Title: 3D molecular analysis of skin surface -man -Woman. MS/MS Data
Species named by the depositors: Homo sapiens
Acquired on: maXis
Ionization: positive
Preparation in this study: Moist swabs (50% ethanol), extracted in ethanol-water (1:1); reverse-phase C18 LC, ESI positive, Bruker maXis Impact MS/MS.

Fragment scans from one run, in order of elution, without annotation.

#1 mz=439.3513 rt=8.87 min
437.4577 / 25 | 437.2855 / 43 | 437.2743 / 14 | 437.2356 / 100 | 406.7345 / 47 |
401.2753 / 34 | 397.8627 / 37 | 391.1860 / 45 | 375.1914 / 26 | 357.1450 / 41 |
306.8967 / 31 | 301.1341 / 39 | 281.1898 / 40 | 270.3293 / 30 | 262.9442 / 39 |
222.9004 / 23 | 88.8771 / 16

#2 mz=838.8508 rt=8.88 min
818.1720 / 18 | 778.1226 / 19 | 738.8455 / 18 | 702.8715 / 28 | 635.8625 / 18 |
634.8857 / 19 | 622.8790 / 19 | 566.8934 / 32 | 563.8381 / 20 | 561.0068 / 18 |
498.8977 / 30 | 475.6987 / 16 | 441.3002 / 16 | 430.9124 / 100 | 417.1375 / 17 |
391.2089 / 22 | 362.9288 / 28 | 355.1736 / 17 | 339.3344 / 21 | 292.2643 / 20 |
265.9567 / 19 | 259.9104 / 20 | 242.0027 / 20 | 226.9508 / 63 | 158.9620 / 25 |
134.9988 / 19 | 129.9899 / 19 | 128.9484 / 17

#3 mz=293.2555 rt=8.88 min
275.2193 / 16 | 274.2237 / 11 | 273.2200 / 17 | 252.8820 / 15 | 251.2140 / 9 |
227.9492 / 18 | 226.9516 / 100 | 206.9209 / 11 | 160.1335 / 83 | 158.9602 / 19 |
122.1026 / 18 | 98.0920 / 19

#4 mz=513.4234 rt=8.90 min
511.8515 / 16 | 511.3745 / 29 | 510.8481 / 35 | 507.7542 / 16 | 469.8278 / 30 |
463.2436 / 24 | 381.0843 / 24 | 379.9102 / 34 | 378.8966 / 28 | 375.9703 / 17 |
375.9395 / 14 | 370.0867 / 29 | 317.2198 / 14 | 311.9262 / 24 | 311.1184 / 18 |
308.8938 / 27 | 306.8893 / 30 | 294.9372 / 25 | 282.8138 / 27 | 271.0888 / 21 |
243.9474 / 31 | 242.1296 / 16 | 241.1306 / 23 | 226.9491 / 100 | 209.0386 / 27 |
175.9518 / 22 | 158.9678 / 27 | 154.9765 / 27

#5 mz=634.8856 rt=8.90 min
633.1459 / 24 | 633.1008 / 25 | 632.8155 / 31 | 632.4463 / 23 | 632.1199 / 25 |
619.8931 / 32 | 614.3865 / 33 | 610.1572 / 26 | 603.4520 / 21 | 571.0473 / 30 |
569.3558 / 31 | 566.8849 / 25 | 553.0749 / 21 | 551.3542 / 22 | 536.4816 / 25 |
498.9027 / 100 | 495.8490 / 21 | 466.0186 / 22 | 457.8292 / 24 | 432.9053 / 20 |
431.9185 / 20 | 430.9105 / 66 | 362.9254 / 58 | 297.2209 / 30 | 296.9019 / 26 |
227.9612 / 19 | 226.9521 / 98 | 158.9615 / 61

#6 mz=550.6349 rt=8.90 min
548.2702 / 36 | 547.5855 / 34 | 545.3761 / 45 | 539.5137 / 89 | 533.3016 / 86 |
524.4291 / 52 | 504.2585 / 63 | 486.7768 / 52 | 482.2612 / 66 | 481.8593 / 82 |
479.8566 / 54 | 478.8851 / 59 | 477.0319 / 71 | 448.2788 / 64 | 343.7102 / 43 |
291.9242 / 66 | 270.8596 / 80 | 268.0017 / 55 | 232.0957 / 100 | 128.9506 / 93 |
117.9563 / 79

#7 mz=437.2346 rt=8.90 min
437.2389 / 100 | 435.2642 / 16 | 435.2083 / 22 | 435.1106 / 22 | 419.3267 / 16 |
402.2844 / 33 | 393.8642 / 16 | 389.1751 / 10 | 370.9523 / 19 | 300.8890 / 18 |
288.9164 / 16 | 282.8907 / 17 | 265.9535 / 23 | 262.1543 / 22 | 249.0803 / 20 |
226.9559 / 22 | 226.0635 / 22 | 184.8846 / 16 | 96.9190 / 17

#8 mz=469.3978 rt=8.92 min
467.8071 / 34 | 467.4555 / 100 | 467.3748 / 41 | 467.2610 / 68 | 466.1775 / 38 |
405.1829 / 37 | 403.0749 / 13 | 399.1973 / 31 | 385.1971 / 38 | 336.9232 / 27 |
333.1863 / 21 | 327.2924 / 30 | 309.8807 / 24 | 309.1281 / 36 | 286.2843 / 20 |
285.2917 / 34 | 281.1331 / 32 | 268.2782 / 45 | 267.2774 / 47 | 266.9993 / 11 |
265.9613 / 34 | 258.2641 / 18 | 255.2511 / 50 | 254.2517 / 79 | 226.9769 / 15 |
226.9523 / 58 | 200.9509 / 18 | 132.9903 / 34

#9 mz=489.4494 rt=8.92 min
487.7738 / 73 | 487.3784 / 100 | 487.3302 / 47 | 486.7855 / 65 | 486.3598 / 80 |
486.3203 / 36 | 484.1725 / 45 | 456.0469 / 60 | 453.7044 / 36 | 425.3540 / 62 |
423.1572 / 65 | 411.2453 / 87 | 352.8374 / 60 | 322.9226 / 82 | 318.2732 / 58 |
305.1562 / 69 | 283.1719 / 69 | 270.9774 / 87 | 252.8724 / 80 | 236.9283 / 69 |
226.9529 / 49 | 216.9225 / 82 | 200.9565 / 53 | 184.8860 / 51 | 129.9830 / 78

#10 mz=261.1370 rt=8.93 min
259.1167 / 100 | 259.0814 / 89

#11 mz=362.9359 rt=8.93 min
361.1508 / 9 | 361.1093 / 19 | 361.0777 / 11 | 319.9402 / 9 | 307.2802 / 8 |
306.1964 / 12 | 294.9456 / 12 | 238.7327 / 5 | 229.2308 / 8 | 227.9478 / 9 |
226.9526 / 100 | 184.0428 / 12 | 158.9664 / 11

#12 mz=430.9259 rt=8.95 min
429.3363 / 13 | 429.3067 / 10 | 429.1628 / 13 | 428.3194 / 12 | 428.2688 / 10 |
428.2318 / 9 | 412.3762 / 7 | 393.2959 / 8 | 388.8456 / 6 | 365.1007 / 12 |
364.9254 / 10 | 364.4167 / 6 | 364.0598 / 6 | 363.9231 / 7 | 362.9263 / 24 |
361.1460 / 8 | 314.2747 / 8 | 311.2871 / 11 | 294.9749 / 8 | 294.9391 / 28 |
294.0052 / 13 | 232.9818 / 12 | 228.9749 / 13 | 228.1988 / 12 | 227.9614 / 13 |
226.9519 / 100 | 178.9790 / 8 | 158.9649 / 13

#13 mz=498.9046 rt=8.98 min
497.3595 / 16 | 497.2628 / 13 | 496.3010 / 14 | 496.2593 / 12 | 468.4916 / 12 |
467.4715 / 9 | 463.2906 / 18 | 458.3955 / 13 | 455.2484 / 11 | 432.8887 / 11 |
430.9240 / 13 | 429.1873 / 8 | 388.8531 / 14 | 362.9211 / 27 | 320.8662 / 13 |
312.9954 / 8 | 309.8667 / 13 | 304.3781 / 9 | 296.9362 / 15 | 295.0875 / 8 |
294.9358 / 21 | 272.9627 / 13 | 265.9696 / 10 | 227.9492 / 27 | 227.2677 / 17 |
226.9523 / 100 | 158.9647 / 16 | 142.1542 / 12

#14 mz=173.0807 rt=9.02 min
173.0781 / 100 | 171.0869 / 3 | 171.0609 / 4 | 147.0954 / 6 | 131.8247 / 1

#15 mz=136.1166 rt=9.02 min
134.0954 / 34 | 134.0753 / 16 | 133.9579 / 15 | 133.1761 / 21 | 122.1376 / 7 |
122.0846 / 20 | 121.0865 / 100 | 120.0778 / 26 | 114.0195 / 16 | 107.0704 / 19 |
106.0624 / 19 | 92.0451 / 13

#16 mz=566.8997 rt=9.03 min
565.3665 / 14 | 565.3508 / 21 | 564.6124 / 17 | 563.3602 / 17 | 534.3399 / 25 |
522.4936 / 17 | 508.0360 / 14 | 501.2642 / 19 | 496.8103 / 15 | 438.9614 / 16 |
436.3353 / 11 | 431.9200 / 20 | 431.0727 / 23 | 430.9143 / 76 | 430.6555 / 15 |
409.2700 / 17 | 383.8232 / 21 | 365.2028 / 11 | 362.9244 / 90 | 357.0167 / 24 |
312.9422 / 18 | 294.9450 / 40 | 288.1657 / 14 | 256.9608 / 17 | 227.9519 / 17 |
226.9513 / 100 | 184.8858 / 11 | 158.9675 / 25

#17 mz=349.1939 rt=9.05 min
347.2899 / 92 | 347.1713 / 80 | 308.1909 / 78 | 307.2589 / 67 | 306.9137 / 100 |
226.9496 / 94 | 218.1811 / 61 | 132.9855 / 96 | 112.9871 / 57

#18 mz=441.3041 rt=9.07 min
441.3100 / 100 | 439.4208 / 18 | 439.3416 / 9 | 439.2332 / 29 | 439.1831 / 31 |
438.5078 / 23 | 438.3912 / 22 | 438.2412 / 32 | 434.0027 / 15 | 412.1777 / 15 |
373.2319 / 15 | 372.0258 / 8 | 371.1628 / 25 | 355.0383 / 21 | 306.8964 / 11 |
287.0792 / 24 | 265.9630 / 30 | 238.9064 / 34 | 189.0513 / 31 | 178.9868 / 7

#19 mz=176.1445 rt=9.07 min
176.1411 / 100 | 174.1063 / 29 | 174.0800 / 41 | 161.1275 / 32 | 160.1126 / 28 |
149.1077 / 24 | 148.1035 / 23 | 146.0956 / 26 | 134.0985 / 22 | 106.9489 / 21

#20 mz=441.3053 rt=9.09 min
439.4793 / 100 | 439.3459 / 71 | 438.2246 / 61 | 421.8278 / 45 | 420.2722 / 31 |
407.2039 / 62 | 406.7222 / 28 | 381.2977 / 38 | 375.8544 / 49 | 308.8866 / 51 |
306.8965 / 35 | 305.1526 / 59 | 264.9321 / 40 | 243.8727 / 59 | 226.9510 / 65 |
201.0354 / 51

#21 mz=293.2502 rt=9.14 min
291.2577 / 10 | 291.2204 / 11 | 291.1456 / 14 | 277.1566 / 9 | 275.2155 / 17 |
274.2303 / 14 | 273.2207 / 32 | 252.1100 / 13 | 227.1954 / 13 | 226.9505 / 100 |
225.7940 / 13 | 224.9993 / 14 | 160.1315 / 72 | 158.9619 / 39 | 143.1260 / 11 |
142.1208 / 16 | 140.1046 / 13

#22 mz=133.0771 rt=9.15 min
133.0748 / 100 | 131.0583 / 4 | 124.0717 / 3 | 123.9657 / 4 | 121.0832 / 4 |
118.9763 / 4 | 118.0622 / 4 | 118.0497 / 3 | 118.0469 / 3 | 117.0450 / 3 |
116.9879 / 2 | 116.0878 / 3 | 115.9614 / 3 | 113.0189 / 5 | 107.0580 / 4 |
106.0556 / 2 | 105.0437 / 3 | 104.0427 / 5 | 103.9514 / 3 | 91.0038 / 5

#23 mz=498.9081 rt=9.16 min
497.3829 / 8 | 497.3259 / 11 | 497.2866 / 16 | 497.2278 / 8 | 496.3406 / 10 |
496.3096 / 8 | 463.2784 / 13 | 458.9392 / 11 | 437.2713 / 9 | 428.2189 / 10 |
428.1654 / 7 | 428.0830 / 10 | 408.8115 / 12 | 363.9372 / 7 | 362.9347 / 20 |
360.9112 / 7 | 320.8661 / 14 | 298.2301 / 7 | 295.9391 / 8 | 295.0703 / 7 |
294.9380 / 16 | 283.2722 / 10 | 227.9521 / 7 | 226.9518 / 100 | 192.9950 / 10 |
165.0893 / 8 | 158.9677 / 12 | 145.9946 / 8

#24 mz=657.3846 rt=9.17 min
655.5112 / 57 | 655.3961 / 100 | 654.3382 / 45 | 623.4100 / 38 | 620.9037 / 47 |
592.8672 / 50 | 592.8343 / 40 | 591.4049 / 52 | 577.8619 / 33 | 518.9659 / 35 |
509.4456 / 38 | 509.2346 / 39 | 498.8962 / 41 | 458.4421 / 34 | 451.1352 / 55 |
381.3093 / 35 | 336.9449 / 39 | 335.8938 / 36 | 320.8552 / 36 | 316.8901 / 33 |
315.2275 / 32 | 258.0562 / 42 | 252.9672 / 54 | 247.9603 / 41 | 243.9410 / 37 |
135.0020 / 34 | 129.9785 / 44 | 107.0004 / 36

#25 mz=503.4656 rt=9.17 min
501.3379 / 85 | 501.3002 / 46 | 501.2334 / 36 | 500.3517 / 44 | 463.2091 / 57 |
459.9388 / 33 | 456.8162 / 45 | 439.2083 / 37 | 437.3712 / 33 | 437.2271 / 100 |
437.1904 / 41 | 435.1602 / 35 | 415.0429 / 33 | 389.8542 / 44 | 369.2104 / 49 |
365.8992 / 40 | 322.9153 / 46 | 320.8640 / 68 | 310.7780 / 35 | 309.9822 / 38 |
300.9899 / 36 | 298.9797 / 47 | 232.1380 / 34 | 231.0207 / 41 | 229.7371 / 31 |
228.9519 / 34 | 226.9526 / 47 | 216.9222 / 43

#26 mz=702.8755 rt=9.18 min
701.1014 / 22 | 700.4694 / 24 | 700.4114 / 20 | 692.8437 / 19 | 634.1423 / 26 |
615.0867 / 20 | 566.9015 / 46 | 533.4760 / 19 | 499.8267 / 20 | 498.9374 / 23 |
498.9018 / 31 | 472.8212 / 19 | 460.8994 / 22 | 431.9292 / 26 | 430.9164 / 100 |
424.9026 / 25 | 394.8874 / 23 | 363.9341 / 21 | 362.9286 / 33 | 343.1348 / 19 |
333.9530 / 21 | 294.9490 / 20 | 289.1429 / 22 | 265.9793 / 18 | 254.2887 / 25 |
226.9522 / 25 | 184.8805 / 22 | 158.9609 / 35

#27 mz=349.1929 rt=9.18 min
347.1493 / 100 | 305.2569 / 100 | 303.2300 / 69 | 236.9282 / 51 | 218.1666 / 93 |
134.9317 / 87 | 103.0415 / 11

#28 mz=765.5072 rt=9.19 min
763.0536 / 14 | 762.8124 / 14 | 762.5321 / 15 | 762.2629 / 15 | 746.7380 / 15 |
744.7957 / 18 | 642.1545 / 13 | 634.8761 / 20 | 626.0410 / 14 | 625.8718 / 13 |
611.4551 / 13 | 597.2648 / 13 | 587.8972 / 17 | 565.3602 / 18 | 532.2588 / 14 |
518.8618 / 16 | 434.8863 / 13 | 430.9092 / 21 | 355.9613 / 16 | 347.1864 / 15 |
330.2471 / 13 | 293.9913 / 17 | 270.9830 / 14 | 264.9257 / 12 | 239.9670 / 13 |
226.9506 / 100 | 158.9653 / 13 | 150.9748 / 12

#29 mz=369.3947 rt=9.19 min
348.1362 / 32 | 329.2415 / 47 | 325.3333 / 35 | 325.0929 / 37 | 324.3308 / 100 |
302.9979 / 37 | 301.2202 / 31 | 300.9613 / 16 | 282.0412 / 39 | 268.2590 / 20 |
258.8719 / 48 | 231.1053 / 40 | 202.9925 / 32 | 190.9686 / 47 | 184.8859 / 34 |
164.9180 / 40 | 119.8374 / 27 | 107.9617 / 34

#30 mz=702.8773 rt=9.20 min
701.0906 / 20 | 700.1057 / 15 | 699.6951 / 15 | 699.4162 / 17 | 665.2499 / 13 |
662.0667 / 18 | 635.8367 / 13 | 607.1572 / 23 | 570.9279 / 17 | 566.8886 / 72 |
563.3557 / 13 | 533.8895 / 12 | 519.1970 / 19 | 498.8976 / 40 | 495.8618 / 14 |
449.2225 / 17 | 430.9173 / 43 | 430.0035 / 18 | 362.9249 / 13 | 342.8767 / 14 |
316.1183 / 12 | 265.9681 / 19 | 244.9770 / 16 | 227.9535 / 37 | 226.9513 / 100 |
218.9254 / 13 | 175.0317 / 15 | 158.9669 / 30

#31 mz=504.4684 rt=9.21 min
504.4617 / 70 | 502.4411 / 62 | 502.3831 / 76 | 502.3464 / 100 | 501.3741 / 47 |
501.1886 / 53 | 487.8217 / 55 | 474.2932 / 69 | 471.2560 / 92 | 470.9969 / 76 |
459.2049 / 58 | 456.8400 / 51 | 437.2462 / 54 | 437.1879 / 42 | 433.3687 / 66 |
392.8890 / 51 | 388.8520 / 69 | 382.3123 / 50 | 372.1621 / 59 | 369.0841 / 66 |
368.9503 / 66 | 335.2267 / 59 | 333.1097 / 68 | 320.8696 / 45 | 228.9655 / 74 |
226.9467 / 61 | 149.1272 / 69 | 107.0086 / 53

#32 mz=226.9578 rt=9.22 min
212.0150 / 15 | 203.0009 / 14 | 197.1440 / 23 | 197.1105 / 5 | 186.1270 / 14 |
185.9859 / 14 | 185.1053 / 17 | 183.0936 / 18 | 176.9878 / 27 | 171.1104 / 23 |
168.0811 / 15 | 161.9671 / 6 | 161.0163 / 14 | 158.9615 / 100 | 143.9915 / 13 |
143.9584 / 18 | 140.9916 / 16 | 134.9640 / 13 | 121.0865 / 14

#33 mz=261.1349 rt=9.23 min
259.2369 / 23 | 259.1086 / 52 | 259.0703 / 46 | 222.1492 / 100 | 196.0699 / 66 |
183.1744 / 82 | 154.9689 / 55 | 131.0673 / 79 | 106.0617 / 79

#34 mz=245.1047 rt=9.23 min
243.1863 / 82 | 243.0939 / 100 | 226.1800 / 72 | 216.1286 / 32 | 215.1556 / 92 |
202.9952 / 68 | 179.0027 / 51 | 91.0968 / 9

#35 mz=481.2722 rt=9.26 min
479.3678 / 86 | 479.3344 / 100 | 479.2499 / 83 | 445.7876 / 78 | 442.3033 / 41 |
421.2841 / 61 | 376.1859 / 100 | 373.1894 / 87 | 366.0969 / 69 | 363.1750 / 75 |
352.8893 / 62 | 347.8983 / 70 | 343.1308 / 66 | 337.1310 / 78 | 311.9468 / 73 |
311.1250 / 58 | 306.2099 / 48 | 282.2778 / 81 | 275.0935 / 73 | 268.2653 / 61 |
254.2536 / 64 | 226.9515 / 73 | 217.1038 / 62 | 201.0522 / 70

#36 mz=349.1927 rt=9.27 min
347.1684 / 100 | 347.1303 / 75 | 345.2126 / 13 | 329.7949 / 21 | 311.1179 / 35 |
242.9318 / 44 | 213.0069 / 36

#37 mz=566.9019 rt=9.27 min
565.3796 / 8 | 565.1182 / 8 | 564.5507 / 9 | 564.3559 / 10 | 564.0969 / 9 |
563.8465 / 11 | 533.3834 / 15 | 499.9169 / 10 | 498.9016 / 8 | 498.8301 / 8 |
431.9182 / 18 | 430.9149 / 100 | 428.3831 / 9 | 386.0248 / 8 | 364.9250 / 8 |
362.9217 / 30 | 361.0091 / 8 | 297.2958 / 12 | 296.2909 / 11 | 294.9388 / 15 |
270.9835 / 8 | 268.2717 / 12 | 263.0115 / 11 | 226.9762 / 14 | 226.9526 / 50 |
158.9652 / 24 | 135.0032 / 11 | 133.0842 / 12

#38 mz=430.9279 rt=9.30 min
429.3885 / 6 | 429.3194 / 7 | 429.2484 / 8 | 429.2195 / 7 | 429.1581 / 7 |
428.2143 / 7 | 416.2512 / 5 | 411.3778 / 5 | 399.2205 / 5 | 386.1733 / 8 |
362.9549 / 7 | 362.9238 / 6 | 342.9869 / 6 | 309.0891 / 6 | 298.8623 / 5 |
294.9334 / 8 | 292.9206 / 5 | 275.1693 / 9 | 267.0899 / 6 | 239.1075 / 5 |
228.9533 / 6 | 227.9540 / 8 | 226.9506 / 100 | 226.8656 / 9 | 208.8800 / 7 |
180.7853 / 8 | 158.9642 / 22 | 90.9714 / 6

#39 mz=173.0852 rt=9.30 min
159.0979 / 66 | 114.0620 / 100

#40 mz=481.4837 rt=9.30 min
479.8033 / 31 | 479.2566 / 40 | 478.7361 / 23 | 478.3270 / 24 | 475.5199 / 17 |
463.2770 / 30 | 414.8721 / 20 | 413.3698 / 17 | 412.8419 / 29 | 353.0312 / 20 |
352.9414 / 19 | 342.9796 / 21 | 321.1331 / 25 | 300.3192 / 38 | 299.3021 / 49 |
284.2808 / 22 | 283.2831 / 38 | 282.2788 / 45 | 277.9024 / 23 | 272.2756 / 22 |
271.2766 / 48 | 268.2640 / 94 | 254.9837 / 18 | 254.2501 / 100 | 244.9954 / 23 |
241.2362 / 28 | 240.2323 / 47 | 183.1689 / 21

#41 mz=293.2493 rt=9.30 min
291.2407 / 16 | 291.1469 / 15 | 291.1049 / 12 | 274.9046 / 8 | 274.2063 / 12 |
273.2192 / 19 | 236.9739 / 9 | 235.2037 / 8 | 234.0972 / 19 | 227.9488 / 12 |
227.0784 / 7 | 227.0334 / 7 | 227.0065 / 13 | 226.9516 / 100 | 222.9446 / 10 |
194.1769 / 4 | 161.1324 / 15 | 160.1840 / 15 | 160.1342 / 46 | 158.9640 / 30 |
158.1181 / 22 | 156.9892 / 19 | 143.1181 / 18 | 142.1232 / 33 | 140.1045 / 15

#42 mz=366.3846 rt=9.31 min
364.2975 / 66 | 354.6743 / 77 | 348.9827 / 23 | 348.3362 / 36 | 324.3252 / 100 |
301.2302 / 59 | 254.8820 / 64 | 253.8665 / 83 | 161.1298 / 89

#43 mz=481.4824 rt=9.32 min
479.4633 / 32 | 479.3543 / 30 | 479.2062 / 34 | 450.2347 / 45 | 438.3322 / 37 |
433.2439 / 36 | 423.1891 / 30 | 415.1516 / 38 | 411.2283 / 48 | 359.2380 / 31 |
345.2568 / 42 | 342.7915 / 37 | 315.2376 / 41 | 301.3130 / 54 | 299.3101 / 48 |
298.3533 / 41 | 297.2957 / 43 | 281.2884 / 29 | 272.2767 / 54 | 271.2728 / 43 |
268.9531 / 29 | 268.2630 / 66 | 254.2655 / 34 | 253.2658 / 35 | 240.2283 / 100 |
174.9393 / 36 | 98.0957 / 42 | 95.0822 / 36

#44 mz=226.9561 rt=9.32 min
217.1446 / 32 | 204.0368 / 26 | 197.1103 / 31 | 196.1031 / 37 | 170.0810 / 22 |
167.1407 / 29 | 161.9694 / 44 | 161.0136 / 30 | 158.9638 / 100 | 158.0955 / 28 |
143.9627 / 50 | 134.9592 / 38 | 116.9705 / 39 | 94.0209 / 4 | 90.9711 / 27

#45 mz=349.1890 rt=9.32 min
347.1784 / 81 | 347.1154 / 94 | 331.2598 / 98 | 308.2639 / 90 | 239.0735 / 100 |
216.9160 / 77 | 214.9919 / 98 | 204.1476 / 100

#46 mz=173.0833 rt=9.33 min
171.0919 / 94 | 171.0659 / 100 | 156.0655 / 37 | 145.0774 / 98 | 132.8753 / 58

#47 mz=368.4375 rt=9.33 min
366.3669 / 25 | 343.2614 / 5 | 343.1637 / 41 | 339.2237 / 36 | 325.3205 / 40 |
324.3285 / 100 | 322.0857 / 34 | 320.8709 / 44 | 301.1127 / 35 | 268.2618 / 11 |
257.9113 / 24 | 244.0556 / 55 | 231.0868 / 44 | 231.0535 / 45 | 200.9561 / 40 |
199.0510 / 37 | 134.9985 / 57

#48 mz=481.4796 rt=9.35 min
479.2458 / 19 | 477.4442 / 16 | 477.0877 / 18 | 443.0275 / 35 | 441.3079 / 18 |
441.1407 / 26 | 428.0827 / 43 | 411.0067 / 26 | 364.8872 / 11 | 361.1340 / 28 |
348.9345 / 38 | 300.3124 / 23 | 299.2995 / 35 | 281.3005 / 34 | 271.2757 / 35 |
269.2700 / 36 | 268.3109 / 9 | 268.2750 / 40 | 243.9434 / 29 | 241.2477 / 46 |
240.2328 / 100 | 109.1039 / 60 | 99.0540 / 5

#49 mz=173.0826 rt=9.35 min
161.1147 / 38 | 160.1161 / 73 | 158.0957 / 54 | 146.0931 / 29 | 140.9727 / 73 |
130.9192 / 85 | 124.0694 / 100 | 107.0744 / 94

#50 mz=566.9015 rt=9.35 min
565.3459 / 10 | 564.6644 / 10 | 530.2770 / 12 | 526.9512 / 9 | 503.4940 / 9 |
501.3889 / 10 | 498.8971 / 12 | 498.4037 / 10 | 466.3143 / 10 | 450.9700 / 11 |
431.9168 / 9 | 430.9153 / 100 | 362.9281 / 12 | 310.3085 / 9 | 299.3064 / 12 |
296.2971 / 11 | 268.2671 / 11 | 263.9579 / 10 | 254.2408 / 10 | 227.9579 / 10 |
226.9524 / 32 | 209.0412 / 10 | 200.9534 / 12 | 173.0759 / 10 | 158.9826 / 13 |
158.9618 / 33 | 156.9045 / 10 | 131.1014 / 12

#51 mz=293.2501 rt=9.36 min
291.1525 / 8 | 280.1960 / 9 | 274.2176 / 11 | 273.2188 / 6 | 261.0854 / 11 |
231.2867 / 4 | 227.8167 / 4 | 227.2045 / 5 | 226.9535 / 100 | 226.8927 / 9 |
224.1108 / 10 | 160.1640 / 12 | 160.1313 / 21 | 158.9659 / 27 | 142.1241 / 13 |
141.1097 / 11 | 112.1111 / 13 | 102.0912 / 10 | 90.9734 / 7
